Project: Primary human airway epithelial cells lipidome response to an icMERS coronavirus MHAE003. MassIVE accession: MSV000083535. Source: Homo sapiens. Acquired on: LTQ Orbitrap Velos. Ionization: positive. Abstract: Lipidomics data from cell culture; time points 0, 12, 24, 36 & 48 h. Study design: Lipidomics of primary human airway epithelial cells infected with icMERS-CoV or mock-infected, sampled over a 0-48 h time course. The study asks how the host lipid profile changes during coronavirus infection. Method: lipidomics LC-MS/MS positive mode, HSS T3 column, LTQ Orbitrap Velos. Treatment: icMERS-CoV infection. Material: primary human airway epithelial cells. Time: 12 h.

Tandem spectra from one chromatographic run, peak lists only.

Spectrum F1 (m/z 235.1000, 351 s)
217.167:100 217.851:15 193.232:10 175.217:5 177.209:5 161.199:3 207.206:2 113.077:2 179.175:2

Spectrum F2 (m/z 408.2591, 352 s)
345.290:100 390.372:84 391.420:38 363.413:24 329.351:19 99.062:18 123.144:17 157.121:16 389.416:15 97.136:14 334.209:14 305.259:13 113.052:13 376.279:12 115.071:11 292.329:9 111.127:9 125.048:9 131.106:8 327.385:8 320.263:7 169.181:7

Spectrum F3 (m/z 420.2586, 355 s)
403.325:100 402.403:85 375.347:62 357.379:53 339.301:34 385.415:30 341.396:28 235.278:24 123.112:22 388.449:21 169.211:18 362.399:17 346.427:15 115.152:15 321.352:14 343.419:14 323.256:12 290.331:12 226.910:12 211.222:11 157.163:10 360.331:10

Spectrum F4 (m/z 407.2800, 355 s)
304.276:100 389.355:96 305.220:95 292.285:67 362.331:64 361.346:49 390.299:41 320.276:33 116.133:28 375.366:25 334.394:21 388.427:19 349.396:19 344.327:18 347.269:16 348.789:14 123.054:11 332.314:11 291.241:10 376.424:9 99.117:8 372.372:8

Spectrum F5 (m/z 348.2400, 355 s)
136.061:100 113.059:26 115.075:20 97.065:20 101.059:20 123.080:18 163.110:14 195.102:13 330.207:13 109.065:11 164.115:11 121.102:9 149.059:9 157.084:8 139.044:8 201.814:8 172.074:7

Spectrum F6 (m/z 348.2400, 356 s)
331.361:100 285.209:75 303.331:51 195.204:25 125.126:24 267.278:14 127.126:8 143.177:8 269.312:7 230.745:6 320.380:6 288.057:6 318.387:6 301.669:6 139.126:6 109.104:6 259.201:4 202.139:4

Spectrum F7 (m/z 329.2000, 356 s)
297.308:100 311.302:63 123.075:42 241.246:18 253.101:17 312.323:16 97.095:16 213.174:16 314.372:13 251.159:12 139.146:11 113.151:7 273.314:6 298.314:6 287.293:6 99.062:6 168.993:5 124.079:5 127.123:5 227.288:5 256.291:5 198.195:5

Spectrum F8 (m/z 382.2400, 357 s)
364.370:100 337.318:75 365.324:30 336.362:19 347.412:17 319.159:14 155.178:14 305.206:12 322.340:12 350.362:11 308.346:8 324.364:8 266.227:7 265.240:6 123.102:6 348.382:6 99.124:5 301.330:5 231.287:5 268.313:4 294.226:4 310.322:4

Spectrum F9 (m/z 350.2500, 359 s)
332.343:100 292.361:53 333.293:41 287.199:38 276.336:22 99.124:17 318.317:14 305.378:11 253.289:11 125.010:11 266.335:10 300.352:7 127.105:6 273.197:6 320.312:6 121.156:5 334.143:5 314.374:5 302.279:4 279.290:4 223.280:4 301.327:3

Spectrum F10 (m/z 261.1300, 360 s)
243.276:100 189.185:66 233.294:42 215.250:18 203.216:17 244.263:15 185.194:7 163.192:6 229.209:5 232.176:5 187.168:4 191.199:4 125.165:3 175.204:3 113.146:3 234.175:3 121.148:3 95.122:3 202.254:3 137.171:3 135.131:2

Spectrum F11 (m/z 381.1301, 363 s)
336.337:100 335.385:80 363.401:24 304.358:14 334.370:11 337.298:8 321.299:6 267.296:6 349.426:5 364.403:5 310.358:5 323.387:4 303.363:4 362.369:4 293.347:4 123.145:3 339.292:3 345.413:3 311.356:2 209.173:2 223.246:2

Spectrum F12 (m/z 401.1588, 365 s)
265.227:100 383.338:91 265.883:11 356.349:8 119.126:6 355.393:3 384.469:3 337.377:2

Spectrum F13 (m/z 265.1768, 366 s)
247.208:100 233.258:96 195.156:38 207.216:16 219.237:16 205.174:12 248.176:10 237.254:9 223.263:8 209.205:8 149.151:7 123.155:6 191.210:5 189.245:5 129.120:5 167.142:5 153.127:4 119.131:3 232.192:3 163.192:3 161.179:3 193.224:3

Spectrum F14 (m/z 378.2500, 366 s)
360.227:100 292.201:42 239.198:23 140.143:20 266.208:9 332.232:9 265.213:6 294.189:4 303.188:4 277.154:4 359.250:4 262.119:3 286.153:2 295.188:2 293.205:2

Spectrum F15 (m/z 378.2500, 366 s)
292.280:100 360.306:85 361.272:45 239.270:20 99.048:6 140.114:5 262.257:4 333.386:4 293.029:4 343.302:4 294.301:4 332.327:3 315.334:2 111.065:2

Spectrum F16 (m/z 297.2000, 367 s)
265.267:100 279.292:66 237.248:14 280.304:5 223.263:4 140.120:3 167.168:3 123.110:3 181.178:3 169.205:3 269.306:3 151.058:2

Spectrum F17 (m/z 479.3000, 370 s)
438.877:100 461.484:99 447.391:84 415.411:56 160.128:50 142.100:36 421.459:32 350.924:31 392.465:27 391.454:26 416.391:24 394.898:23 403.415:23 463.368:21 460.497:17 462.388:16 448.401:16 306.782:15 437.878:14 449.513:13 334.387:13 419.327:12

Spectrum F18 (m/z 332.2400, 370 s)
169.162:100 151.161:38 314.334:33 113.085:30 258.308:29 269.224:28 315.241:23 287.308:15 211.119:11 297.214:5 216.265:5 101.130:5 251.179:3 98.955:3 275.871:3 273.246:3 111.027:3 95.111:2 183.152:2 286.295:2 155.168:2 237.267:2

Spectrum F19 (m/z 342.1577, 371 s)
325.219:100 324.344:24 297.283:19 213.004:15 279.316:10 91.078:9 307.308:6 271.258:6 258.184:6 236.111:5 92.131:5 310.296:5 219.247:4 309.329:3 272.256:3 239.252:3 257.179:3 249.217:3 268.291:3 123.164:2 296.246:2 111.133:2

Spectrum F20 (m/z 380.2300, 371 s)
335.215:100 310.206:17 334.212:14 309.202:12 278.179:3 266.179:3 277.176:2

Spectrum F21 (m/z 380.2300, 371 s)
334.394:100 309.313:67 362.391:26 348.356:8 337.125:5 240.303:5 279.100:3 329.384:3 293.304:2 321.299:2 233.969:2

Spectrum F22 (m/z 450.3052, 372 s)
387.239:100 432.436:92 392.420:68 405.406:58 123.135:49 433.433:48 418.397:26 137.141:18 415.433:17 329.390:17 399.349:14 363.435:14 181.222:14 365.358:14 138.930:12 359.399:12 125.138:12 441.846:11 406.304:11 334.407:11 368.745:11 141.173:11

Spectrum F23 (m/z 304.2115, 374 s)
211.248:100 169.198:67 269.309:49 237.283:47 113.138:29 272.308:24 246.305:18 139.020:17 185.209:17 141.023:14 203.257:14 123.143:14 114.962:13 221.238:12 166.157:12 157.101:10 179.212:9 174.199:9 187.964:8 150.117:8 183.065:8 170.088:7

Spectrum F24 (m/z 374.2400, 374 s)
311.291:100 356.377:50 291.329:49 357.405:40 271.255:15 328.684:14 355.432:9 295.355:9 339.347:8 153.177:7 318.359:6 300.309:5 137.068:5 297.274:5 312.384:5 111.053:5 197.167:5 213.177:5 330.274:5 290.357:4 340.409:4 109.110:4

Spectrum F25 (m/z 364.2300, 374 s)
346.248:100 292.201:51 140.143:39 280.165:23 97.065:6 320.196:5 101.059:5 319.185:4 151.072:4 113.060:4 99.080:3 123.081:3 138.128:3 115.075:3 121.101:3 123.116:3 125.095:3 328.179:2 213.089:2 153.868:2 109.065:2

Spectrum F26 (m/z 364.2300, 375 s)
346.404:100 292.315:33 347.332:14 319.292:13 301.260:8 280.305:8 332.279:8 99.082:6 345.402:6 318.385:5 287.260:5 329.410:5 97.120:5 306.377:4 101.087:4 317.345:3 278.087:3 276.320:3 322.331:3 234.293:3 125.078:3 248.267:2

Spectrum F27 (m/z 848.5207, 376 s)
767.625:100 749.634:19 199.160:11 679.619:8 661.555:8 331.293:6 503.438:5 591.503:5 375.384:4 573.524:4 547.515:4 617.591:3 529.439:3 459.440:2 705.552:2 635.608:2 723.616:2

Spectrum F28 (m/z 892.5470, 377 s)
811.634:100 793.640:18 199.142:14 705.578:11 723.561:10 331.277:8 617.579:5 635.620:5 661.543:4 547.437:4 529.530:4 749.726:4 679.482:3 419.342:3 375.292:3 503.521:3 573.523:3 591.507:2 459.404:2 225.201:2

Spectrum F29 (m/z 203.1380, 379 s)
155.163:100 185.132:32 112.115:21 140.162:19 113.105:16 161.163:14 175.218:13 170.153:12 145.039:10 156.177:8 123.142:6 170.972:4 157.152:4 84.114:2

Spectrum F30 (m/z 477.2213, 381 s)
447.400:100 445.355:72 413.366:37 436.862:23 459.466:18 392.908:13 419.442:13 378.380:11 365.392:10 458.487:8 461.375:7 446.134:6 432.444:5 265.324:5 401.443:5 348.743:4 383.369:4 431.396:4 417.367:4 414.464:4 361.327:3 338.403:3
